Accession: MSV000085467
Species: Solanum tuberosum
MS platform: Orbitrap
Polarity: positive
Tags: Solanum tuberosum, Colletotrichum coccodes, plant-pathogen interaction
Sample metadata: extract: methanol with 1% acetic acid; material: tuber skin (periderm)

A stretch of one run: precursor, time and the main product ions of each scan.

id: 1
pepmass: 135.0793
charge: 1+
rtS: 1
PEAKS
93.0453 | 100,
94.0531 | 84,
135.0792 | 67,
84.0325 | 13
//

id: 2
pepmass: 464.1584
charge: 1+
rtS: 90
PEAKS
131.0492 | 100,
163.0752 | 46,
103.0546 | 10
//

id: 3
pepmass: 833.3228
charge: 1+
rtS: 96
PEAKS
189.0528 | 100,
833.3207 | 63,
671.2651 | 16,
606.2291 | 9,
444.1760 | 8,
781.4478 | 6,
227.0878 | 5,
190.0599 | 5,
778.1214 | 5,
480.3231 | 4,
586.0200 | 4,
202.9527 | 4,
192.8236 | 4,
213.9329 | 4
//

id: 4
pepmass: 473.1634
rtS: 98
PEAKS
473.1607 | 100,
297.1304 | 24,
291.0687 | 10,
406.4958 | 6,
188.1181 | 6
//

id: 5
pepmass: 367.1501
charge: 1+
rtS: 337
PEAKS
367.1501 | 100,
91.9632 | 10,
134.0118 | 6,
147.9214 | 6
//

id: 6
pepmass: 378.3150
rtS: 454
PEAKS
378.3154 | 100,
151.0965 | 17,
89.0604 | 14,
73.0292 | 6
//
